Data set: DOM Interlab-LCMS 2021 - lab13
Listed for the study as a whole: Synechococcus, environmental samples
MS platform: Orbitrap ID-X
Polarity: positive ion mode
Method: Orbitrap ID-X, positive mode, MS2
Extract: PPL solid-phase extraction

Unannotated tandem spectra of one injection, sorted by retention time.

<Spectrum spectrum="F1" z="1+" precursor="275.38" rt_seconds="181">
<mz>57.13 69.10 71.16 85.11 88.98 89.15 111.15 113.17 114.08 123.20 131.12 139.21 158.24 163.24 171.08 173.27 173.55 176.19 189.11 194.12 212.15 217.32 230.16 257.38 267.19 275.38 275.41 275.45</mz>
<intensity>0.023 0.012 0.011 0.011 0.009 0.013 0.011 0.010 0.028 0.012 0.011 0.011 0.011 0.013 0.033 0.015 0.036 0.009 0.024 0.134 0.043 0.086 0.014 0.030 0.010 1.000 0.201 0.032</intensity>
</Spectrum>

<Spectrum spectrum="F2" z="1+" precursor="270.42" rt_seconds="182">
<mz>59.11 87.13 89.15 103.14 121.21 131.20 133.22 147.21 167.82 173.54 196.33 207.33 229.17 235.35 253.31 253.38 270.40 270.41 270.44 270.55</mz>
<intensity>0.110 0.298 0.570 1.000 0.251 0.234 0.506 0.094 0.035 0.110 0.111 0.533 0.040 0.199 0.074 0.537 0.179 0.169 0.760 0.091</intensity>
</Spectrum>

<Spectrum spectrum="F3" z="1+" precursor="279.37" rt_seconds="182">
<mz>57.13 69.10 149.17 163.25 172.09 173.54 173.55 175.30 201.25 216.13 217.35 219.27 219.33 220.28 229.32 233.36 234.34 247.35 261.38 262.37 279.32 279.37 279.41 279.45</mz>
<intensity>0.021 0.010 0.143 0.114 0.029 0.025 0.014 0.015 0.097 0.043 0.014 0.328 0.024 0.013 0.033 0.016 0.017 0.041 0.095 0.022 0.012 1.000 0.354 0.072</intensity>
</Spectrum>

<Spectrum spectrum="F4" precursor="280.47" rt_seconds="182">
<mz>69.10 85.04 146.84 146.85 150.18 154.20 164.31 172.09 188.26 194.12 194.31 202.25 216.13 217.17 219.27 220.28 220.35 245.35 249.37 262.37 262.40 262.44 263.40 280.37 280.40 280.42 280.43 280.47 280.50</mz>
<intensity>0.012 0.024 0.013 0.017 0.020 0.013 0.068 0.035 0.031 0.018 0.030 0.021 0.038 0.026 0.025 0.041 0.023 0.024 0.021 0.045 0.022 0.022 0.034 0.152 0.120 0.044 0.327 1.000 0.030</intensity>
</Spectrum>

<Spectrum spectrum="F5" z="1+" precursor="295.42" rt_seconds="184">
<mz>59.11 86.18 101.93 120.20 127.16 133.23 173.54 177.82 197.89 234.27 235.34 249.37 250.39 254.35 263.36 277.39 278.38 295.38 295.42 295.46 295.50</mz>
<intensity>0.083 0.110 0.049 0.458 0.051 0.075 0.239 0.042 0.049 0.042 0.128 0.163 0.076 0.085 0.146 0.428 0.128 0.088 0.983 1.000 0.292</intensity>
</Spectrum>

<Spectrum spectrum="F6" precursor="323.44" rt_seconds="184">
<mz>59.94 86.04 123.20 127.96 146.84 146.84 146.85 197.92 234.34 261.38 273.36 278.38 287.39 291.38 291.42 305.41 305.45 306.40 306.44 307.43 323.44 323.48 323.52</mz>
<intensity>0.028 0.027 0.077 0.029 0.033 0.041 0.032 0.030 0.058 0.089 0.075 0.065 0.102 0.115 0.096 0.165 0.200 0.080 0.075 0.091 0.683 1.000 0.229</intensity>
</Spectrum>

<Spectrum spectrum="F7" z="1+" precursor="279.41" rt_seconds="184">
<mz>57.13 149.17 163.25 172.09 173.22 173.54 175.30 191.27 201.25 216.13 216.15 217.35 219.27 219.33 220.28 220.32 233.36 235.38 247.35 261.38 262.37 279.37 279.41 279.45</mz>
<intensity>0.028 0.235 0.154 0.041 0.011 0.045 0.038 0.038 0.116 0.046 0.013 0.079 0.341 0.041 0.024 0.027 0.030 0.032 0.055 0.293 0.038 0.985 1.000 0.114</intensity>
</Spectrum>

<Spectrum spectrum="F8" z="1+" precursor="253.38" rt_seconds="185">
<mz>59.11 81.15 85.04 87.13 89.15 103.14 103.18 121.21 126.14 131.20 133.22 147.21 173.54 193.29 193.31 207.33 235.34 253.37 253.41</mz>
<intensity>0.150 0.032 0.032 0.418 0.683 1.000 0.069 0.164 0.051 0.182 0.342 0.062 0.045 0.037 0.035 0.172 0.039 0.147 0.144</intensity>
</Spectrum>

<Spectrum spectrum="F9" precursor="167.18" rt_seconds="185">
<mz>55.07 57.02 57.09 79.13 81.13 85.04 93.16 95.14 97.16 103.07 107.19 108.16 109.17 121.10 121.22 126.11 139.21 144.14 149.17 149.21 149.24 167.24 167.26 167.27</mz>
<intensity>0.044 0.081 0.069 0.041 0.032 1.000 0.062 0.034 0.036 0.240 0.082 0.043 0.049 0.090 0.038 0.036 0.049 0.037 0.044 0.042 0.059 0.192 0.033 0.068</intensity>
</Spectrum>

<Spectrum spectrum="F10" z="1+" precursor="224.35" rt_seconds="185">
<mz>57.00 58.12 60.14 73.01 79.13 91.04 91.14 93.16 98.07 114.08 119.17 121.18 132.11 138.10 142.10 156.13 160.13 165.22 201.17 206.32 206.36 224.31 224.35 224.39</mz>
<intensity>0.069 0.083 0.062 0.045 0.118 0.049 0.065 0.354 0.080 1.000 0.032 0.124 0.180 0.036 0.616 0.045 0.248 0.234 0.031 0.076 0.042 0.086 0.698 0.445</intensity>
</Spectrum>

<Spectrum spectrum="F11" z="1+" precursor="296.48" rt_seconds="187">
<mz>85.11 124.20 162.25 173.54 173.55 187.21 205.24 222.37 223.16 233.16 236.40 251.19 274.14 278.38 278.41 278.45 279.41 296.40 296.42 296.44 296.46 296.48 296.52</mz>
<intensity>0.043 0.028 0.032 0.048 0.028 0.017 0.038 0.027 0.021 0.048 0.029 0.114 0.016 0.043 0.029 0.040 0.068 0.051 0.029 0.144 0.043 1.000 0.027</intensity>
</Spectrum>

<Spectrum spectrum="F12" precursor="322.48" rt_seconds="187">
<mz>78.89 115.19 120.20 127.16 146.85 159.17 169.20 217.16 219.18 235.29 263.36 273.36 277.39 278.49 290.39 291.39 293.86 304.45 305.42 305.45 322.41 322.45 322.48 322.52 322.56</mz>
<intensity>0.020 0.050 0.049 0.024 0.036 0.023 0.020 0.021 0.020 0.029 0.050 0.061 0.070 0.040 0.045 0.059 0.024 0.040 0.163 0.120 0.054 0.189 0.747 1.000 0.072</intensity>
</Spectrum>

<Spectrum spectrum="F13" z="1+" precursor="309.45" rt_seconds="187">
<mz>59.11 85.11 88.16 97.12 117.21 173.54 173.55 180.28 205.34 223.33 249.37 277.39 291.39 291.42 292.41 309.42 309.45 309.49</mz>
<intensity>0.319 0.032 0.063 0.042 0.066 0.053 0.069 0.059 0.051 0.066 0.064 0.129 0.107 0.191 0.091 0.091 1.000 0.319</intensity>
</Spectrum>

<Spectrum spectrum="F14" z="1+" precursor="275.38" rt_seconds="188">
<mz>64.89 81.11 84.13 86.18 89.15 98.16 113.17 114.08 116.19 171.08 173.54 189.11 194.11 194.12 197.32 211.35 212.14 212.15 217.32 243.38 257.38 257.41 258.31 275.38 275.41 275.45</mz>
<intensity>0.015 0.015 0.060 0.059 0.030 0.093 0.024 0.052 0.028 0.017 0.055 0.019 0.025 0.184 0.075 0.090 0.017 0.061 0.072 0.048 0.043 0.182 0.013 1.000 0.253 0.052</intensity>
</Spectrum>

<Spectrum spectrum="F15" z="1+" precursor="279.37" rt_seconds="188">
<mz>57.13 69.10 149.17 163.25 172.09 173.27 173.54 175.30 191.27 201.25 217.35 218.33 219.27 219.33 220.28 233.36 234.15 247.35 261.38 262.37 279.37 279.41 279.45</mz>
<intensity>0.029 0.013 0.184 0.091 0.027 0.019 0.041 0.033 0.026 0.022 0.087 0.021 0.425 0.039 0.021 0.029 0.041 0.062 0.285 0.020 0.989 1.000 0.123</intensity>
</Spectrum>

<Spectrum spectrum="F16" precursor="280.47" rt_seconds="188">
<mz>84.13 85.04 120.20 138.26 150.18 164.31 172.09 173.54 194.12 202.25 206.32 216.13 217.17 220.28 220.35 262.37 262.39 262.44 263.40 280.37 280.39 280.41 280.43 280.47</mz>
<intensity>0.024 0.009 0.032 0.045 0.015 0.048 0.018 0.035 0.013 0.010 0.027 0.031 0.023 0.026 0.024 0.029 0.026 0.021 0.027 0.099 0.069 0.074 0.243 1.000</intensity>
</Spectrum>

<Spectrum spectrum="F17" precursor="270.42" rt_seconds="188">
<mz>69.10 87.13 89.15 103.14 113.92 121.21 126.16 131.20 133.22 146.85 146.86 196.33 207.33 210.36 211.24 229.17 235.35 238.27 252.37 253.31 253.38 270.26 270.33 270.40 270.41 270.44 270.47 270.55</mz>
<intensity>0.025 0.168 0.273 0.475 0.026 0.114 0.036 0.138 0.204 0.029 0.025 0.140 0.181 0.077 0.286 0.030 0.100 0.034 0.089 0.088 0.208 0.028 0.027 0.218 0.117 1.000 0.160 0.070</intensity>
</Spectrum>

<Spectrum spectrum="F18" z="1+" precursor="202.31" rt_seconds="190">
<mz>55.07 79.13 85.11 93.16 107.16 121.18 125.18 139.21 149.21 167.24 185.26 202.31</mz>
<intensity>0.092 0.094 0.204 0.099 0.150 0.470 0.065 0.101 0.472 0.147 1.000 0.106</intensity>
</Spectrum>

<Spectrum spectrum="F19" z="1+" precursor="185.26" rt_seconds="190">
<mz>55.07 55.11 57.02 57.09 79.13 83.13 85.04 85.11 91.14 93.16 97.16 103.07 107.16 118.10 121.10 121.18 125.18 126.11 139.21 144.14 149.21 149.24 167.24 173.54 185.26</mz>
<intensity>0.205 0.041 0.043 0.051 0.340 0.067 1.000 0.394 0.077 0.300 0.060 0.226 0.308 0.034 0.070 0.704 0.129 0.082 0.143 0.112 0.413 0.050 0.102 0.037 0.145</intensity>
</Spectrum>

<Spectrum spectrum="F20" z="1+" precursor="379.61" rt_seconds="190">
<mz>71.16 83.13 105.14 114.20 126.22 146.85 188.31 204.28 232.31 233.31 250.33 251.34 361.50 362.48 379.53 379.57 379.60</mz>
<intensity>0.068 0.036 0.057 0.033 0.031 0.036 0.106 0.040 0.819 0.146 1.000 0.136 0.063 0.032 0.270 0.204 0.058</intensity>
</Spectrum>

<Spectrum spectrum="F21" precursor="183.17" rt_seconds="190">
<mz>57.00 67.12 73.01 81.15 91.04 93.16 95.18 99.14 109.17 114.08 119.09 123.20 127.18 132.10 137.23 142.10 155.14 160.13 183.28 183.30 183.33</mz>
<intensity>0.142 0.039 0.218 0.030 0.112 0.043 0.063 0.030 0.030 1.000 0.071 0.137 0.036 0.591 0.033 0.102 0.071 0.224 0.049 0.050 0.037</intensity>
</Spectrum>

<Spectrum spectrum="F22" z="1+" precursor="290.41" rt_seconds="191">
<mz>84.13 96.14 97.12 98.16 99.14 109.14 126.18 138.19 144.21 168.23 186.26 272.34 290.37 290.43 290.46 290.50</mz>
<intensity>0.043 0.076 0.034 0.079 0.033 0.046 0.185 1.000 0.228 0.152 0.156 0.042 0.032 0.384 0.357 0.055</intensity>
</Spectrum>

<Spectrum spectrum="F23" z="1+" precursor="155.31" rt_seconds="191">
<mz>69.14 73.15 79.13 96.18 114.08 114.20 155.31</mz>
<intensity>0.035 0.112 0.045 0.032 0.036 1.000 0.179</intensity>
</Spectrum>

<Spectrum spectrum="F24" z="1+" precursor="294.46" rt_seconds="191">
<mz>58.12 67.10 69.10 120.20 146.84 146.85 146.86 164.23 212.15 213.95 220.35 221.04 235.34 248.41 249.37 250.43 276.40 276.43 277.39 294.39 294.41 294.42 294.46 294.50</mz>
<intensity>0.026 0.012 0.012 0.144 0.014 0.011 0.011 0.018 0.016 0.011 0.019 0.010 0.018 0.040 0.030 0.018 0.025 0.057 0.043 0.021 0.021 0.105 1.000 0.434</intensity>
</Spectrum>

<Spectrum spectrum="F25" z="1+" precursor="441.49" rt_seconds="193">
<mz>223.33 226.30 227.33 253.37 258.35 265.38 267.40 271.36 283.41 284.41 285.43 286.43 297.44 299.42 313.45 314.46 441.49</mz>
<intensity>0.025 0.023 0.017 0.019 0.021 0.018 0.018 0.019 0.354 0.040 0.184 0.022 0.018 0.038 0.058 0.028 1.000</intensity>
</Spectrum>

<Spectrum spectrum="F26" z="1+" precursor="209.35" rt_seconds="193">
<mz>59.11 85.04 86.05 89.15 93.16 103.07 124.10 126.11 127.12 133.22 144.14 145.14 146.84 146.85 147.23 149.24 163.28 168.23 173.54 191.31 209.26 209.30 209.32 209.34 209.34 209.36 209.37</mz>
<intensity>0.500 1.000 0.149 0.913 0.121 0.211 0.169 0.077 0.096 0.308 0.071 0.094 0.054 0.067 0.114 0.121 0.154 0.364 0.118 0.221 0.072 0.666 0.135 0.895 0.122 0.208 0.197</intensity>
</Spectrum>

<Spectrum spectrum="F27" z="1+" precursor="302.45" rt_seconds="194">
<mz>69.06 74.70 85.15 95.78 97.12 118.97 137.20 148.12 173.54 186.29 216.33 228.35 231.33 238.14 242.37 266.44 267.39 302.45 302.47 302.49 302.51</mz>
<intensity>0.012 0.012 0.013 0.014 0.010 0.010 0.012 0.010 0.047 0.027 0.033 0.018 0.013 0.035 0.019 0.020 0.016 1.000 0.221 0.036 0.037</intensity>
</Spectrum>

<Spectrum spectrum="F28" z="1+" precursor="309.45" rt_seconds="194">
<mz>59.11 85.11 117.21 153.07 173.54 204.30 218.33 246.36 247.39 249.37 263.40 277.39 291.42 292.37 292.41 309.41 309.45 309.49</mz>
<intensity>0.271 0.027 0.050 0.027 0.096 0.080 0.054 0.053 0.058 0.077 0.060 0.116 0.255 0.056 0.085 0.107 1.000 0.401</intensity>
</Spectrum>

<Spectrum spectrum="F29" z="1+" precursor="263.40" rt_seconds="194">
<mz>74.13 96.18 127.16 135.18 139.18 169.22 173.54 175.26 203.32 214.02 217.35 219.37 222.23 227.31 231.34 245.30 245.33 245.37 246.36 263.36 263.40 263.43 263.44</mz>
<intensity>0.052 0.031 0.015 0.025 0.036 0.031 0.067 0.032 0.047 0.016 0.060 0.034 0.016 0.030 0.066 0.020 0.063 0.174 0.048 0.202 1.000 0.058 0.085</intensity>
</Spectrum>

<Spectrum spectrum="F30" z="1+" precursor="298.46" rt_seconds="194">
<mz>61.03 84.98 85.11 95.14 107.19 110.17 114.20 131.85 142.23 146.84 146.85 173.54 182.10 188.21 235.01 280.36 280.39 280.43 281.38 281.39 298.42 298.44 298.46 298.50 298.53</mz>
<intensity>0.048 0.047 0.077 0.072 0.070 0.069 0.548 0.046 0.059 0.047 0.062 0.084 0.048 0.068 0.051 0.061 0.064 0.100 0.062 0.072 0.138 0.225 0.723 1.000 0.066</intensity>
</Spectrum>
